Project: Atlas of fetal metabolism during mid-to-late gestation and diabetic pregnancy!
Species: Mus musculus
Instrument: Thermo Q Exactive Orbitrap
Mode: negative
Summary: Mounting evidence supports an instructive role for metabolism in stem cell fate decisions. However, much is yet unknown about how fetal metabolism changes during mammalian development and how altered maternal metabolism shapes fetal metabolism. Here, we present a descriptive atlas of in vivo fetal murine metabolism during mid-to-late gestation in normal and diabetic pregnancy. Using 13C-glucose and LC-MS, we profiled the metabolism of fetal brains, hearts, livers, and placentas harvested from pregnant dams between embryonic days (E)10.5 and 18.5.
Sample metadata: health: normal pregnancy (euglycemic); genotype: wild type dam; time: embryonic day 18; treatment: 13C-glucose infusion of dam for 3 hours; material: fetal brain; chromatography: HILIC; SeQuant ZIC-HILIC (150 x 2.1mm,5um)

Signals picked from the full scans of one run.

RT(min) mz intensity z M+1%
0.49 106.0390 8.3e4 - -
0.49 167.0514 2.1e4 - -
0.49 166.0380 1.2e4 - -
0.55 166.0304 2.7e4 - -
0.55 184.9761 1.2e4 - -
0.66 184.9884 2.8e4 - -
0.66 166.0769 2.6e4 - -
0.66 167.0515 2.4e4 - -
0.78 182.9552 9.8e4 - -
0.89 166.0451 2.9e4 - -
0.94 184.9357 1.7e4 - -
1.00 166.0463 2.2e4 - -
1.06 182.9441 4.3e4 - -
1.06 136.9892 1.1e4 - -
1.11 183.0276 5.1e4 - -
1.11 182.9293 5.1e4 - -
1.11 167.0516 2.4e4 - -
1.17 185.0258 1.8e4 - -
1.23 182.9781 4.2e4 - -
1.23 184.9759 1.2e4 - -
1.34 182.8980 2.0e4 - -
1.39 865.4958 1.7e5 1 51
1.39 882.5217 1.7e5 - -
1.39 810.5230 1.5e5 - -
1.39 832.5059 1.0e5 - -
1.39 182.9948 3.3e4 - -
1.44 722.5076 1.0e5 - -
1.44 857.5118 9.9e4 - -
1.44 789.5168 9.0e4 - -
1.44 716.5176 5.3e4 - -
1.44 395.3863 4.1e4 - -
1.49 892.5645 1.7e5 1 61
1.49 368.2598 1.6e5 - -
1.49 182.9883 1.2e5 - -
1.49 311.2931 1.2e5 - -
1.49 894.5770 1.1e5 1 52
1.49 411.3447 1.0e5 - -
1.49 772.5222 1.0e5 1 56
1.49 329.2459 9.3e4 - -
1.49 335.1494 8.9e4 - -
1.49 838.5176 8.3e4 - -
1.49 774.5375 7.5e4 - -
1.49 387.1814 6.9e4 - -
1.49 367.3551 6.7e4 - -
1.49 88.1717 6.5e4 - -
1.49 297.2771 6.2e4 - -
1.49 439.3754 5.2e4 - -
1.49 88.0593 4.2e4 - -
1.49 93.6181 3.9e4 - -
1.49 671.4546 3.7e4 - -
1.53 269.2467 2.0e5 - -
1.53 279.2315 1.9e5 - -
1.53 88.0608 1.9e5 - -
1.53 280.1999 1.7e5 - -
1.53 342.2451 1.7e5 - -
1.53 555.2680 1.7e5 1 31
1.53 305.2460 1.6e5 - -
1.53 265.1460 1.4e5 - -
1.53 285.2199 1.3e5 - -
1.53 814.5167 1.3e5 1 53
1.53 298.2359 1.3e5 - -
1.53 384.3087 1.1e5 - -
1.53 331.2618 1.1e5 - -
1.53 359.1423 1.1e5 - -
1.53 91.2421 1.0e5 - -
1.53 401.2871 1.0e5 - -
1.53 91.1755 1.0e5 - -
1.53 295.1213 9.8e4 - -
1.53 431.1339 8.9e4 - -
1.53 343.1556 8.8e4 - -
1.53 362.2343 8.6e4 - -
1.53 293.1749 8.5e4 - -
1.53 400.3033 8.1e4 - -
1.53 225.1838 7.5e4 - -
1.53 269.0879 6.9e4 - -
1.53 564.3394 6.8e4 - -
1.53 483.2699 6.8e4 - -
1.53 373.1662 6.8e4 - -
1.53 509.2841 6.5e4 - -
1.53 421.2228 6.2e4 - -
1.53 390.2650 6.0e4 - -
1.53 313.0763 5.7e4 - -
1.53 183.0089 5.7e4 - -
1.53 90.9514 5.6e4 - -
1.53 248.0781 5.4e4 - -
1.53 345.1263 5.4e4 - -
1.53 70.8155 5.4e4 - -
1.53 91.2868 5.3e4 - -
1.53 250.1425 4.8e4 - -
1.53 85.1699 4.0e4 - -
1.58 280.3884 2.2e5 - -
1.58 297.2411 2.0e5 - -
1.58 213.1837 2.0e5 - -
1.58 269.2102 1.8e5 - -
1.58 864.5327 1.6e5 1 64
1.58 329.2664 1.6e5 - -
1.58 186.1112 1.5e5 - -
1.58 271.2255 1.5e5 - -
1.58 278.2963 1.1e5 - -
1.58 267.0902 1.1e5 - -
